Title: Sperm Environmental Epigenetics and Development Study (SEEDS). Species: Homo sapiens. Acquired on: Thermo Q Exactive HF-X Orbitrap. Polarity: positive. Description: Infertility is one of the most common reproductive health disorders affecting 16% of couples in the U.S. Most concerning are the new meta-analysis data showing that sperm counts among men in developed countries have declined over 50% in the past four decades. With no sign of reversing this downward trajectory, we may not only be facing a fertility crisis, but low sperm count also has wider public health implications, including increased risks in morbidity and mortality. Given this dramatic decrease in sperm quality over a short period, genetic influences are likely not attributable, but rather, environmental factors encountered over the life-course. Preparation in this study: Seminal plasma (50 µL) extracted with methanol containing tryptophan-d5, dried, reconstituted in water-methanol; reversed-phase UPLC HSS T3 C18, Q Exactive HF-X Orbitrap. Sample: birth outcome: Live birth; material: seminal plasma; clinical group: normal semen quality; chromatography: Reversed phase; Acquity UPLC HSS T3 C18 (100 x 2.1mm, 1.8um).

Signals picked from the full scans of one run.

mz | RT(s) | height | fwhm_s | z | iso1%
461.3008 | 496 | 6.2e6 | 8 | 1 | 27
482.2755 | 496 | 2.5e6 | 16 | 1 | 23
426.2484 | 496 | 1.2e6 | 5 | - | -
437.3008 | 498 | 1.9e7 | 6 | - | -
438.2485 | 498 | 6.9e6 | 6 | - | -
497.2857 | 498 | 5.9e6 | 9 | - | -
456.2590 | 498 | 5.8e6 | 12 | - | -
782.8926 | 498 | 5.1e6 | 11 | 2 | 56
783.1432 | 498 | 4.5e6 | 11 | - | -
782.6420 | 498 | 2.9e6 | 11 | - | -
704.8829 | 498 | 2.0e6 | 9 | - | -
222.5756 | 499 | 4.0e6 | 16 | 2 | 26
215.5679 | 499 | 1.4e6 | 9 | - | -
206.5626 | 499 | 1.4e6 | 9 | - | -
819.2160 | 499 | 1.3e6 | 6 | - | -
819.4161 | 499 | 1.2e6 | 9 | - | -
319.1513 | 501 | 8.3e6 | 6 | - | -
279.1589 | 501 | 6.5e6 | 6 | - | -
498.2703 | 501 | 6.1e6 | 6 | - | -
420.2742 | 501 | 4.6e6 | 8 | 1 | 23
480.2591 | 501 | 4.5e6 | 6 | - | -
261.1483 | 501 | 2.7e6 | 8 | - | -
769.3170 | 501 | 1.7e6 | 8 | - | -
393.1442 | 501 | 1.3e6 | 9 | 2 | 38
325.2006 | 502 | 1.7e7 | 6 | - | -
435.2851 | 502 | 1.4e7 | 4 | 1 | 25
116.0706 | 502 | 1.4e7 | 12 | 1 | 4
307.1901 | 502 | 1.3e7 | 6 | - | -
409.2194 | 502 | 9.2e6 | 4 | - | -
452.2641 | 502 | 2.9e6 | 6 | - | -
333.2057 | 502 | 2.7e6 | 6 | - | -
120.0808 | 502 | 2.6e6 | 12 | - | -
444.1440 | 502 | 2.1e6 | 14 | 1 | 20
418.1347 | 502 | 1.9e6 | 9 | - | -
175.0257 | 502 | 1.7e6 | 172 | - | -
315.1952 | 502 | 1.5e6 | 9 | - | -
627.3135 | 502 | 1.3e6 | 6 | - | -
412.1178 | 502 | 1.3e6 | 11 | - | -
231.1127 | 502 | 1.1e6 | 9 | - | -
139.0729 | 504 | 2.6e7 | 14 | - | -
166.9848 | 504 | 1.4e7 | 14 | - | -
103.0754 | 504 | 3.7e6 | 236 | - | -
232.1618 | 504 | 2.7e6 | 9 | - | -
181.0835 | 504 | 1.6e6 | 14 | - | -
502.2657 | 505 | 6.9e6 | 6 | - | -
788.9013 | 505 | 2.1e6 | 14 | - | -
789.1525 | 505 | 1.7e6 | 11 | - | -
631.5224 | 505 | 1.4e6 | 8 | - | -
964.4730 | 507 | 1.7e7 | 5 | 3 | 135
482.9068 | 507 | 1.1e7 | 5 | - | -
80.4822 | 507 | 8.4e6 | 5 | - | -
80.4273 | 507 | 7.3e6 | 5 | - | -
180.9611 | 507 | 5.1e6 | 5 | - | -
575.8820 | 507 | 3.1e6 | 8 | - | -
482.7807 | 507 | 3.0e6 | 12 | - | -
181.0266 | 507 | 2.5e6 | 6 | - | -
578.8843 | 507 | 2.3e6 | 5 | - | -
454.2794 | 507 | 1.6e6 | 8 | - | -
514.2797 | 508 | 1.8e7 | 6 | 1 | 35
80.4544 | 508 | 1.4e7 | 6 | - | -
729.3523 | 508 | 1.2e7 | 6 | 2 | 57
729.1014 | 508 | 9.0e6 | 6 | 2 | 102
589.8697 | 508 | 8.5e6 | 6 | - | -
590.2706 | 508 | 7.8e6 | 6 | - | -
586.8759 | 508 | 7.1e6 | 6 | - | -
737.0848 | 508 | 6.5e6 | 6 | 2 | 93
590.0702 | 508 | 5.9e6 | 6 | - | -
583.8836 | 508 | 5.8e6 | 5 | - | -
733.5940 | 508 | 5.5e6 | 6 | - | -
733.3436 | 508 | 5.4e6 | 6 | - | -
737.3359 | 508 | 5.2e6 | 6 | 2 | 65
586.6757 | 508 | 4.9e6 | 6 | - | -
587.2773 | 508 | 4.3e6 | 6 | - | -
733.0925 | 508 | 3.7e6 | 6 | 1 | 30
736.8351 | 508 | 3.2e6 | 6 | - | -
503.2496 | 508 | 3.1e6 | 5 | - | -
726.8564 | 508 | 2.1e6 | 5 | - | -
733.8453 | 508 | 1.7e6 | 6 | - | -
424.2686 | 508 | 1.7e6 | 6 | - | -
727.1080 | 508 | 1.6e6 | 5 | - | -
462.3040 | 508 | 1.2e6 | 14 | - | -
463.3162 | 510 | 5.3e6 | 8 | - | -
602.1042 | 510 | 3.6e6 | 6 | - | -
516.2957 | 511 | 8.4e6 | 6 | 1 | 30
195.0991 | 511 | 3.0e6 | 6 | - | -
132.9583 | 513 | 1.3e7 | 11 | - | -
357.1881 | 513 | 7.8e6 | 6 | - | -
600.2959 | 513 | 4.4e6 | 6 | - | -
173.0288 | 515 | 2.2e7 | 22 | - | -
196.0029 | 515 | 1.8e7 | 39 | - | -
808.0049 | 515 | 4.1e6 | 5 | - | -
807.8038 | 515 | 3.9e6 | 5 | - | -
808.2055 | 515 | 3.5e6 | 5 | - | -
315.1953 | 515 | 3.5e6 | 5 | - | -
351.2164 | 515 | 2.2e6 | 8 | - | -
807.6035 | 515 | 1.5e6 | 5 | - | -
376.2480 | 516 | 5.9e6 | 5 | - | -
504.2817 | 516 | 2.3e6 | 8 | - | -
410.2536 | 518 | 2.1e6 | 6 | - | -
338.1959 | 518 | 2.0e6 | 8 | - | -
